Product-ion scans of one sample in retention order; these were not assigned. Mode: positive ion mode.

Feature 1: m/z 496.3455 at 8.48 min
mass = { 86.0974,104.1067,125.0007,131.0894,166.0679,181.0260,184.0739,185.0756,197.1335,206.8673,240.1022,299.2048,327.1829,391.6746,419.2199,493.2783,494.3652,496.3508 };
intensity = { 108,592,155,57,58,69,1000,153,55,93,146,55,63,61,71,63,736,453 };

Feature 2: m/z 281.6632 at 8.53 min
mass = { 85.0292,85.1004,104.1077,136.9297,156.8879,162.9444,163.1454,167.0919,180.9712,184.0700,210.9229,233.9365,237.1856,240.0984,244.2235,259.8987,262.8112,265.0298 };
intensity = { 122,122,148,122,158,178,145,155,151,309,125,161,125,1000,135,250,125,125 };

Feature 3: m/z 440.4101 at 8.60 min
mass = { 106.0751,108.9348,173.8919,184.0705,189.0459,189.1643,229.8732,247.0023,273.0841,283.2641,284.2573,331.2080,332.3492,340.3173,341.3252,403.3209,403.8484,440.4098 };
intensity = { 68,68,63,135,78,65,66,68,70,238,80,63,78,414,70,95,68,1000 };

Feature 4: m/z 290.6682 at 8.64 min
mass = { 83.0887,94.0739,97.1036,102.0904,104.1083,135.0834,135.1197,136.9295,147.1219,166.0247,176.0399,181.0252,231.0885,233.9287,252.9486,255.9969,274.0328,281.8793 };
intensity = { 388,408,398,449,898,357,500,755,561,561,479,357,367,398,439,704,1000,439 };

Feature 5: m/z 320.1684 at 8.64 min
mass = { 83.0826,85.0996,95.0840,112.9927,162.9501,184.0733,239.9932,240.1012,242.9928,257.9992,263.1504,272.9908,290.8998,299.6710,305.9414,307.1721,309.1640,314.0290 };
intensity = { 322,311,275,281,408,362,332,913,332,265,265,852,271,1000,265,265,265,816 };

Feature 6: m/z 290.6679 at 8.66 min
mass = { 104.0918,104.1054,112.9925,115.0721,123.1171,139.0314,162.9445,163.1482,184.0767,188.9228,209.9303,214.9341,221.9966,256.0031,256.0263,259.9941,266.7268,274.0093 };
intensity = { 483,472,438,438,607,540,719,596,1000,820,562,686,461,506,584,618,483,528 };

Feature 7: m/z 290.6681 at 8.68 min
mass = { 82.0706,85.1002,95.0869,104.1064,118.9174,149.1278,158.0443,165.0300,165.1635,167.0108,184.0742,192.9579,216.9474,240.0910,256.0224,267.2632,270.9664,286.7776 };
intensity = { 377,490,755,688,688,340,858,434,340,340,1000,340,490,415,773,538,585,387 };

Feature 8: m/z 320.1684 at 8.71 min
mass = { 95.0860,97.0653,107.0844,108.0526,137.1342,156.8891,162.9531,208.0072,235.1256,256.0216,257.9941,272.8717,281.8397,282.0490,286.0192,309.6707,315.0351,318.1749 };
intensity = { 817,507,535,704,493,648,535,648,535,549,747,563,605,591,521,803,1000,704 };

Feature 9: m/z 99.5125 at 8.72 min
mass = { 76.0174,78.0015,78.9987,84.0027,87.0027,88.0043,89.0025,96.9864,97.0107,98.0087 };
intensity = { 105,149,616,149,238,759,140,105,1000,371 };

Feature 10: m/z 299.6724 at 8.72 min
mass = { 133.0365,137.0096,158.9405,168.9236,184.0676,203.0234,230.8889,233.8976,240.0914,251.8997,257.1476,261.1325,264.2485,275.9685,276.0049,282.2807,298.1283,299.6711 };
intensity = { 528,540,584,461,663,528,798,641,809,854,573,607,517,483,494,472,472,1000 };

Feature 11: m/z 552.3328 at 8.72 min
mass = { 104.1089,116.0701,117.9626,124.9977,133.9752,175.9900,184.0741,184.9591,199.1508,238.9568,506.3615,507.3533,533.3660,536.9960,537.4996,537.9930,538.4927,550.3901 };
intensity = { 74,71,45,111,51,43,1000,35,41,36,36,43,39,104,97,138,53,242 };

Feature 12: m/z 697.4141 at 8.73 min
mass = { 86.0957,124.9975,165.0925,184.0724,227.1232,249.0203,260.0852,271.1546,323.9526,365.2301,398.9987,426.4868,524.3510,633.8323,672.0363,693.4515,694.4516,697.4125 };
intensity = { 19,44,25,599,26,23,19,45,21,18,22,22,22,18,19,26,37,1000 };

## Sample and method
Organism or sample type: Homo sapiens
Instrument: maXis 4G
Preparation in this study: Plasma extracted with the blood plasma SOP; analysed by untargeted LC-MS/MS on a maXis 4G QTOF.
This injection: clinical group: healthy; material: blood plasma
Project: Nobel twin study blood plasma
